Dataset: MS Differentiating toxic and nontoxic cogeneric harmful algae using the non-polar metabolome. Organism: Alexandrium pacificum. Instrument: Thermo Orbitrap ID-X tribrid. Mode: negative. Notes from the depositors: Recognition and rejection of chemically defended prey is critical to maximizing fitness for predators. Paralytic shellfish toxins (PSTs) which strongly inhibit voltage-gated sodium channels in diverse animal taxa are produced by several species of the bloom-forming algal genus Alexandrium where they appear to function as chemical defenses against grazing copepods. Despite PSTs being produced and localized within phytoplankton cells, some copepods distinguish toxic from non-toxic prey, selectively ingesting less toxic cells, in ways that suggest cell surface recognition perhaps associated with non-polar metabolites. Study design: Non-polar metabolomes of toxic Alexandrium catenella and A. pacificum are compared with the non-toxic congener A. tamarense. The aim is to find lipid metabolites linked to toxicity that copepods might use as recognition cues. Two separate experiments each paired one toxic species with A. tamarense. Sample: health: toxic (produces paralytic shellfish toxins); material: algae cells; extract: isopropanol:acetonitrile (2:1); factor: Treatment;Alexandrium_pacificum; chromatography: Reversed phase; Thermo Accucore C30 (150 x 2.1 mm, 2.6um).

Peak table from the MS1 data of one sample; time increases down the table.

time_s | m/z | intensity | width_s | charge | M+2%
138 | 888.487 | 1.7e5 | 6 | - | -
138 | 329.270 | 1.3e5 | 4 | - | -
138 | 1103.541 | 1.2e5 | 2 | - | -
138 | 795.422 | 1.1e5 | 5 | - | -
138 | 405.017 | 1.1e5 | 7 | - | -
138 | 449.364 | 6.7e5 | 4 | - | -
138 | 555.426 | 5.2e5 | 6 | 1 | -
138 | 1017.543 | 3.7e5 | 6 | 1 | -
138 | 471.333 | 3.3e5 | 4 | - | -
138 | 897.533 | 3.0e5 | 3 | 1 | -
138 | 409.263 | 3.0e5 | 3 | - | -
138 | 751.443 | 3.0e5 | 11 | - | -
138 | 769.454 | 2.8e5 | 14 | 1 | -
138 | 593.346 | 2.7e5 | 3 | - | -
138 | 653.427 | 2.6e5 | 7 | - | -
138 | 729.491 | 2.5e5 | 6 | - | -
138 | 449.312 | 2.4e5 | 4 | - | -
138 | 739.500 | 2.3e5 | 16 | - | -
138 | 599.452 | 2.2e5 | 9 | - | -
138 | 379.234 | 2.2e5 | 2 | - | -
138 | 630.383 | 1.9e5 | 3 | - | -
138 | 503.352 | 1.9e5 | 6 | - | -
138 | 897.445 | 1.9e5 | 5 | - | -
138 | 502.376 | 1.9e5 | 5 | - | -
138 | 789.381 | 1.7e5 | 6 | - | -
138 | 809.542 | 1.5e5 | 6 | - | -
138 | 751.500 | 1.5e5 | 7 | - | -
138 | 1365.976 | 1.4e5 | 6 | - | -
138 | 698.493 | 1.4e5 | 3 | - | -
138 | 710.493 | 1.4e5 | 10 | - | -
138 | 514.420 | 1.2e5 | 6 | - | -
139 | 655.338 | 7.3e5 | 3 | 1 | 39
139 | 541.412 | 7.2e5 | 5 | 1 | -
139 | 447.297 | 5.8e5 | 4 | - | -
139 | 962.932 | 5.6e5 | 4 | - | -
139 | 643.421 | 4.9e5 | 4 | - | -
139 | 791.397 | 4.9e5 | 3 | - | -
139 | 708.423 | 4.0e5 | 4 | - | -
139 | 789.492 | 4.0e5 | 2 | - | -
139 | 989.549 | 3.9e5 | 6 | 1 | -
139 | 425.306 | 3.8e5 | 4 | - | -
139 | 524.360 | 3.7e5 | 5 | - | -
139 | 231.932 | 3.5e5 | 6 | - | -
139 | 693.495 | 3.2e5 | 4 | 1 | -
139 | 626.472 | 3.1e5 | 4 | - | -
139 | 453.290 | 3.0e5 | 2 | - | -
139 | 377.282 | 3.0e5 | 2 | - | -
139 | 328.127 | 2.9e5 | 2 | - | -
139 | 723.505 | 2.8e5 | 8 | 1 | -
139 | 173.436 | 2.7e5 | 17 | - | -
139 | 890.564 | 2.6e5 | 7 | - | -
139 | 467.350 | 2.5e5 | 3 | - | -
139 | 373.296 | 2.4e5 | 7 | - | -
139 | 421.309 | 2.4e5 | 2 | - | -
139 | 519.370 | 2.2e5 | 4 | - | -
139 | 799.465 | 2.2e5 | 3 | - | -
139 | 509.362 | 2.2e5 | 2 | - | -
139 | 766.556 | 2.2e5 | 3 | - | -
139 | 594.445 | 2.2e5 | 5 | - | -
139 | 697.454 | 2.1e5 | 4 | - | -
139 | 566.414 | 1.9e5 | 4 | - | -
139 | 682.498 | 1.8e5 | 8 | - | -
139 | 1088.956 | 1.6e5 | 2 | - | -
139 | 712.509 | 1.6e5 | 6 | - | -
139 | 682.534 | 1.5e5 | 3 | - | -
139 | 531.383 | 1.4e5 | 7 | - | -
139 | 666.467 | 1.4e5 | 5 | - | -
139 | 308.998 | 1.4e5 | 3 | - | -
139 | 808.455 | 7.3e5 | 4 | - | -
139 | 656.333 | 5.2e5 | 3 | 1 | -
139 | 591.357 | 4.9e5 | 4 | - | -
139 | 757.436 | 4.0e5 | 9 | 1 | -
139 | 644.425 | 3.4e5 | 2 | - | -
139 | 887.483 | 3.0e5 | 6 | - | -
139 | 655.388 | 2.0e5 | 9 | - | -
139 | 160.974 | 1.8e5 | 6 | - | -
139 | 373.010 | 1.7e5 | 9 | - | -
139 | 651.411 | 1.6e5 | 4 | - | -
139 | 782.439 | 1.5e5 | 8 | - | -
139 | 399.348 | 1.2e5 | 3 | - | -
139 | 804.467 | 1.2e5 | 9 | - | -
140 | 787.477 | 6.8e5 | 3 | 1 | -
140 | 877.499 | 5.3e5 | 3 | 1 | -
140 | 817.412 | 3.5e5 | 6 | - | -
140 | 753.459 | 3.0e5 | 17 | - | -
140 | 619.361 | 2.8e5 | 2 | - | -
140 | 793.412 | 2.7e5 | 9 | - | -
140 | 567.088 | 2.1e5 | 2 | - | -
140 | 482.430 | 1.2e5 | 4 | - | -
140 | 795.408 | 1.1e5 | 3 | - | -
140 | 931.471 | 2.3e5 | 2 | - | -
140 | 172.832 | 2.0e5 | 3 | - | -
140 | 891.567 | 1.7e5 | 3 | - | -
140 | 200.859 | 1.5e5 | 3 | - | -
140 | 725.429 | 1.4e5 | 9 | - | -
140 | 174.828 | 1.3e5 | 3 | - | -
141 | 539.306 | 2.6e5 | 3 | - | -
141 | 1038.565 | 2.2e5 | 7 | - | -
142 | 172.830 | 3.7e5 | 5 | - | -
142 | 895.545 | 3.4e5 | 8 | - | -
142 | 847.486 | 3.0e5 | 6 | - | -
142 | 1061.570 | 2.9e5 | 8 | - | -
142 | 299.099 | 2.5e5 | 12 | - | -
142 | 415.307 | 2.2e5 | 4 | - | -
142 | 854.564 | 1.4e5 | 2 | - | -
143 | 463.380 | 5.4e5 | 4 | - | -
143 | 349.241 | 5.1e5 | 4 | - | -
143 | 421.275 | 3.9e5 | 4 | - | -
143 | 353.142 | 2.9e5 | 3 | - | -
143 | 771.469 | 2.6e5 | 13 | - | -
143 | 894.541 | 6.7e5 | 10 | - | -
143 | 637.468 | 6.3e5 | 6 | - | -
143 | 497.349 | 6.2e5 | 6 | - | -
143 | 765.446 | 6.1e5 | 3 | - | -
143 | 653.500 | 5.3e5 | 7 | - | -
143 | 443.302 | 5.2e5 | 3 | - | -
143 | 621.473 | 5.1e5 | 6 | 1 | -
143 | 513.417 | 4.6e5 | 10 | - | -
143 | 842.491 | 4.5e5 | 3 | 1 | -
143 | 173.435 | 4.2e5 | 9 | - | -
143 | 853.543 | 4.0e5 | 6 | - | -
143 | 441.395 | 3.8e5 | 7 | - | -
143 | 156.981 | 3.8e5 | 10 | - | -
143 | 849.501 | 3.5e5 | 7 | - | -
143 | 783.490 | 3.2e5 | 4 | - | -
143 | 739.537 | 3.1e5 | 6 | - | -
143 | 598.328 | 2.9e5 | 3 | - | -
143 | 905.494 | 2.9e5 | 7 | - | -
143 | 383.353 | 2.8e5 | 8 | - | -
143 | 677.499 | 2.5e5 | 10 | - | -
143 | 455.192 | 2.3e5 | 5 | - | -
143 | 837.549 | 2.2e5 | 6 | - | -
143 | 767.440 | 2.2e5 | 14 | - | -
143 | 528.400 | 2.1e5 | 8 | - | -
143 | 669.437 | 2.0e5 | 3 | - | -
144 | 595.458 | 7.6e5 | 11 | 1 | -
144 | 639.484 | 7.3e5 | 8 | 1 | -
144 | 527.433 | 7.2e5 | 9 | - | -
144 | 593.478 | 7.2e5 | 13 | 1 | -
144 | 507.407 | 7.1e5 | 12 | 1 | -
144 | 455.302 | 7.0e5 | 3 | - | -
144 | 695.510 | 6.6e5 | 4 | - | -
144 | 623.453 | 6.5e5 | 12 | 1 | -
144 | 921.526 | 6.2e5 | 4 | 1 | -
144 | 483.370 | 6.2e5 | 5 | 1 | -
144 | 611.452 | 5.9e5 | 12 | - | -
144 | 509.362 | 5.8e5 | 2 | - | -
144 | 569.442 | 5.6e5 | 7 | 1 | -
144 | 855.490 | 5.1e5 | 8 | 1 | -
144 | 579.463 | 5.1e5 | 8 | 1 | -
144 | 597.437 | 5.0e5 | 4 | - | -
144 | 541.449 | 4.4e5 | 7 | 1 | -
144 | 565.411 | 4.3e5 | 4 | - | -
144 | 759.451 | 4.3e5 | 3 | - | -
144 | 455.338 | 4.3e5 | 4 | - | -
144 | 618.377 | 4.2e5 | 3 | - | -
144 | 907.510 | 4.0e5 | 13 | - | -
144 | 568.325 | 3.9e5 | 3 | - | -
144 | 643.338 | 3.9e5 | 3 | - | -
144 | 785.426 | 3.9e5 | 3 | 1 | -
144 | 826.532 | 3.8e5 | 4 | - | -
144 | 591.463 | 3.8e5 | 6 | - | -
144 | 697.490 | 3.4e5 | 13 | - | -
144 | 697.526 | 3.4e5 | 9 | - | -
144 | 655.479 | 3.3e5 | 7 | - | -
144 | 553.389 | 3.3e5 | 3 | - | -
144 | 775.477 | 3.3e5 | 4 | - | -
144 | 513.381 | 3.3e5 | 6 | - | -
144 | 892.580 | 3.3e5 | 12 | - | -
144 | 585.364 | 3.1e5 | 3 | - | -
144 | 881.450 | 3.0e5 | 2 | - | -
144 | 325.184 | 2.9e5 | 3 | - | -
144 | 413.364 | 2.9e5 | 3 | - | -
144 | 675.425 | 2.9e5 | 3 | - | -
144 | 779.462 | 2.6e5 | 7 | - | -
144 | 757.420 | 2.6e5 | 3 | - | -
144 | 737.521 | 2.5e5 | 14 | - | -
144 | 881.539 | 2.3e5 | 7 | - | -
144 | 725.521 | 2.3e5 | 18 | - | -
144 | 777.446 | 2.2e5 | 6 | - | -
144 | 767.568 | 2.1e5 | 10 | - | -
144 | 989.512 | 2.0e5 | 3 | - | -
144 | 613.468 | 2.0e5 | 22 | - | -
144 | 605.478 | 2.0e5 | 12 | - | -
144 | 724.545 | 1.9e5 | 7 | - | -
144 | 781.547 | 1.9e5 | 8 | - | -
144 | 749.557 | 1.9e5 | 4 | - | -
144 | 781.478 | 1.7e5 | 4 | - | -
144 | 689.403 | 1.6e5 | 6 | - | -
144 | 619.458 | 1.5e5 | 3 | - | -
144 | 583.457 | 7.4e5 | 9 | 1 | -
144 | 497.386 | 7.2e5 | 4 | 1 | -
144 | 623.489 | 7.2e5 | 14 | 1 | -
144 | 353.306 | 6.8e5 | 3 | - | -
144 | 625.468 | 6.4e5 | 14 | - | -
144 | 399.312 | 6.2e5 | 4 | - | -
144 | 297.244 | 6.0e5 | 4 | - | -
144 | 883.510 | 5.5e5 | 2 | - | -
144 | 681.494 | 5.4e5 | 7 | - | -
144 | 607.458 | 5.4e5 | 11 | 1 | -
144 | 787.427 | 5.2e5 | 2 | - | -
144 | 679.515 | 5.1e5 | 6 | 1 | -
144 | 521.422 | 5.0e5 | 6 | 1 | -
144 | 651.484 | 5.0e5 | 15 | 1 | -
144 | 401.291 | 4.6e5 | 4 | - | -
144 | 593.442 | 4.6e5 | 5 | - | -
144 | 665.500 | 4.5e5 | 15 | 1 | -
144 | 327.290 | 4.0e5 | 4 | - | -
144 | 709.526 | 4.0e5 | 6 | - | -
144 | 635.489 | 3.9e5 | 5 | 1 | -
144 | 427.201 | 3.9e5 | 4 | - | -
144 | 784.427 | 3.5e5 | 2 | - | -
144 | 566.755 | 3.4e5 | 2 | - | -
144 | 663.520 | 3.4e5 | 5 | - | -
144 | 577.447 | 3.4e5 | 6 | - | -
144 | 683.510 | 3.3e5 | 13 | - | -
144 | 751.537 | 3.3e5 | 6 | - | -
144 | 424.352 | 3.1e5 | 5 | - | -
144 | 549.417 | 3.1e5 | 7 | - | -
144 | 765.552 | 3.1e5 | 5 | - | -
144 | 533.422 | 3.0e5 | 5 | - | -
144 | 735.542 | 3.0e5 | 6 | - | -
144 | 599.395 | 2.9e5 | 3 | - | -
144 | 885.570 | 2.9e5 | 5 | - | -
144 | 535.402 | 2.9e5 | 3 | - | -
144 | 721.526 | 2.9e5 | 6 | - | -
144 | 367.322 | 2.8e5 | 3 | - | -
144 | 679.479 | 2.6e5 | 15 | - | -
144 | 663.484 | 2.6e5 | 11 | - | -
144 | 159.979 | 2.5e5 | 8 | - | -
144 | 641.499 | 2.5e5 | 12 | - | -
144 | 795.563 | 2.4e5 | 7 | - | -
144 | 160.974 | 2.3e5 | 6 | - | -
144 | 687.394 | 2.3e5 | 4 | - | -
144 | 627.484 | 2.3e5 | 7 | - | -
144 | 341.269 | 2.1e5 | 4 | - | -
144 | 701.427 | 2.0e5 | 10 | - | -
144 | 607.361 | 2.0e5 | 3 | - | -
144 | 555.353 | 1.9e5 | 5 | - | -
144 | 927.494 | 1.9e5 | 8 | - | -
144 | 856.579 | 1.8e5 | 4 | - | -
144 | 855.559 | 1.8e5 | 6 | - | -
144 | 669.458 | 1.7e5 | 5 | - | -
144 | 705.531 | 1.7e5 | 2 | - | -
144 | 583.494 | 1.5e5 | 6 | - | -
145 | 698.467 | 7.5e5 | 3 | 1 | -
145 | 581.478 | 7.3e5 | 13 | - | -
145 | 467.411 | 5.9e5 | 11 | - | -
145 | 397.369 | 5.7e5 | 4 | - | -
145 | 430.195 | 5.3e5 | 4 | - | -
145 | 749.461 | 4.8e5 | 3 | - | -
145 | 911.549 | 4.3e5 | 4 | - | -
145 | 597.473 | 4.2e5 | 7 | - | -
145 | 563.431 | 3.9e5 | 4 | - | -
145 | 929.559 | 3.8e5 | 4 | - | -
145 | 742.430 | 3.7e5 | 2 | - | -
145 | 669.354 | 3.2e5 | 2 | - | -
145 | 737.557 | 3.0e5 | 7 | - | -
145 | 788.480 | 2.7e5 | 4 | - | -
145 | 893.539 | 2.6e5 | 3 | - | -
145 | 707.510 | 2.5e5 | 13 | - | -
145 | 639.520 | 2.4e5 | 7 | - | -
145 | 638.472 | 2.4e5 | 14 | - | -
145 | 1008.606 | 2.2e5 | 4 | - | -
145 | 654.503 | 2.1e5 | 11 | - | -
145 | 767.531 | 2.0e5 | 4 | - | -
145 | 763.573 | 1.6e5 | 4 | - | -
145 | 391.262 | 7.4e5 | 4 | - | -
145 | 857.506 | 5.9e5 | 4 | - | -
145 | 397.296 | 5.2e5 | 4 | - | -
145 | 1012.929 | 4.9e5 | 6 | - | -
145 | 611.489 | 4.6e5 | 7 | 1 | -
145 | 743.397 | 4.3e5 | 5 | - | -
145 | 609.400 | 4.2e5 | 4 | - | -
145 | 908.575 | 3.6e5 | 7 | 1 | -
145 | 821.485 | 3.4e5 | 14 | 1 | -
145 | 903.551 | 3.3e5 | 2 | - | -
145 | 645.437 | 2.8e5 | 3 | - | -
145 | 753.552 | 2.3e5 | 6 | - | -
145 | 612.456 | 2.2e5 | 13 | - | -
145 | 795.470 | 1.9e5 | 13 | - | -
145 | 745.394 | 1.8e5 | 3 | - | -
146 | 867.559 | 7.3e5 | 6 | 1 | -
146 | 455.211 | 6.3e5 | 2 | - | -
146 | 685.435 | 5.7e5 | 4 | 1 | -
146 | 377.268 | 5.6e5 | 4 | - | -
146 | 883.590 | 5.1e5 | 6 | 1 | -
146 | 501.315 | 4.9e5 | 4 | - | -
146 | 728.451 | 4.8e5 | 3 | - | -
146 | 666.409 | 3.1e5 | 6 | - | -
146 | 962.567 | 3.1e5 | 2 | - | -
146 | 803.474 | 2.9e5 | 19 | - | -
146 | 925.476 | 2.9e5 | 6 | - | -
146 | 671.372 | 2.8e5 | 2 | - | -
146 | 779.568 | 2.6e5 | 13 | - | -
146 | 513.453 | 2.1e5 | 2 | - | -
146 | 1005.544 | 1.9e5 | 5 | - | -
147 | 746.470 | 6.1e5 | 3 | - | -
147 | 719.564 | 3.5e5 | 3 | - | -
147 | 170.833 | 2.7e5 | 2 | - | -
147 | 441.370 | 1.3e5 | 2 | - | -
147 | 558.310 | 6.8e5 | 3 | - | -
147 | 665.406 | 4.3e5 | 7 | - | -
147 | 445.337 | 3.9e5 | 6 | - | -
147 | 621.377 | 3.5e5 | 3 | - | -
147 | 398.328 | 3.5e5 | 6 | - | -
147 | 711.542 | 2.8e5 | 12 | - | -
147 | 665.355 | 2.2e5 | 6 | - | -
147 | 1256.873 | 2.0e5 | 2 | - | -
147 | 1255.871 | 1.5e5 | 3 | - | -
148 | 576.354 | 3.7e5 | 3 | - | -
148 | 1073.544 | 3.2e5 | 3 | 1 | -
148 | 703.443 | 2.9e5 | 8 | 1 | -
148 | 825.443 | 1.8e5 | 2 | - | -
148 | 465.302 | 1.8e5 | 3 | - | -
148 | 881.575 | 1.4e5 | 5 | - | -
148 | 890.564 | 1.4e5 | 5 | - | -
148 | 926.479 | 1.3e5 | 3 | - | -
149 | 952.545 | 6.7e5 | 3 | 2 | -
149 | 441.203 | 5.2e5 | 4 | 1 | -
149 | 903.526 | 3.3e5 | 3 | - | -
149 | 613.411 | 2.1e5 | 3 | - | -
149 | 954.049 | 1.6e5 | 3 | - | -
149 | 905.578 | 1.6e5 | 2 | - | -
149 | 511.429 | 1.3e5 | 6 | - | -
149 | 848.553 | 6.9e5 | 7 | 1 | -
149 | 808.478 | 5.0e5 | 5 | 1 | -
149 | 899.517 | 4.1e5 | 6 | 1 | -
149 | 1860.093 | 3.2e5 | 3 | 1 | 53
149 | 929.542 | 2.9e5 | 4 | 2 | -
149 | 485.349 | 2.6e5 | 4 | - | -
149 | 845.472 | 2.6e5 | 5 | 1 | -
149 | 721.453 | 2.1e5 | 25 | 1 | -
149 | 842.423 | 2.1e5 | 3 | - | -
149 | 405.268 | 1.8e5 | 4 | - | -
149 | 323.013 | 1.4e5 | 9 | - | -
149 | 409.273 | 1.4e5 | 4 | - | -
149 | 373.010 | 1.3e5 | 20 | - | -
150 | 631.396 | 6.1e5 | 3 | 1 | -
150 | 932.590 | 4.2e5 | 7 | 1 | -
150 | 883.554 | 3.9e5 | 4 | 1 | -
150 | 1062.926 | 3.4e5 | 9 | - | -
150 | 797.394 | 2.4e5 | 5 | - | -
150 | 989.486 | 2.3e5 | 3 | 1 | -
150 | 622.373 | 1.7e5 | 4 | - | -
150 | 668.519 | 1.7e5 | 12 | - | -
150 | 1465.970 | 1.6e5 | 13 | - | -
150 | 914.605 | 1.6e5 | 2 | - | -
150 | 737.464 | 1.5e5 | 7 | - | -
150 | 745.457 | 1.5e5 | 4 | - | -
150 | 673.388 | 1.3e5 | 4 | - | -
150 | 391.001 | 1.2e5 | 8 | - | -
150 | 339.290 | 1.2e5 | 3 | - | -
150 | 742.444 | 3.2e5 | 3 | - | -
150 | 832.558 | 2.8e5 | 6 | 1 | -
150 | 431.338 | 2.8e5 | 5 | - | -
150 | 341.004 | 1.6e5 | 5 | - | -
150 | 764.517 | 1.1e5 | 2 | - | -
151 | 765.435 | 5.7e5 | 3 | 1 | -
151 | 564.354 | 5.3e5 | 4 | 1 | -
151 | 403.266 | 4.1e5 | 12 | - | -
151 | 667.422 | 3.9e5 | 7 | - | -
151 | 525.254 | 2.6e5 | 3 | - | -
151 | 311.259 | 2.6e5 | 4 | - | -
151 | 881.636 | 2.4e5 | 8 | 1 | -
151 | 456.378 | 1.5e5 | 10 | - | -
151 | 872.575 | 1.4e5 | 7 | - | -
151 | 649.468 | 1.3e5 | 5 | - | -
152 | 897.570 | 5.7e5 | 7 | 1 | -
152 | 537.323 | 5.3e5 | 4 | 1 | -
152 | 657.354 | 3.2e5 | 4 | - | -
152 | 789.493 | 3.2e5 | 5 | - | -
152 | 581.329 | 2.8e5 | 3 | - | -
152 | 744.454 | 2.7e5 | 4 | - | -
152 | 518.327 | 1.8e5 | 2 | - | -
152 | 409.369 | 1.7e5 | 9 | - | -
152 | 778.457 | 1.6e5 | 3 | - | -
152 | 355.019 | 1.6e5 | 9 | - | -
152 | 677.500 | 1.2e5 | 4 | - | -
152 | 488.266 | 4.8e5 | 3 | - | -
152 | 555.329 | 3.9e5 | 2 | - | -
152 | 772.454 | 3.8e5 | 4 | 1 | -
152 | 641.315 | 3.2e5 | 4 | 1 | -
152 | 582.482 | 2.4e5 | 6 | - | -
152 | 521.328 | 1.7e5 | 4 | - | -
152 | 535.402 | 1.6e5 | 5 | - | -
152 | 962.637 | 1.3e5 | 3 | - | -
152 | 341.269 | 1.3e5 | 3 | - | -
152 | 705.531 | 1.2e5 | 10 | - | -
153 | 805.478 | 6.9e5 | 3 | 1 | -
153 | 1075.559 | 6.3e5 | 4 | 1 | 25
153 | 951.553 | 5.4e5 | 3 | 1 | 75
153 | 735.451 | 4.9e5 | 4 | - | -
153 | 655.442 | 4.4e5 | 4 | 1 | -
153 | 865.543 | 4.1e5 | 7 | 1 | -
153 | 671.391 | 3.5e5 | 4 | 1 | -
153 | 961.582 | 3.2e5 | 4 | 1 | -
153 | 641.107 | 2.6e5 | 3 | - | -
153 | 1029.569 | 2.2e5 | 4 | - | -
153 | 397.296 | 2.0e5 | 5 | - | -
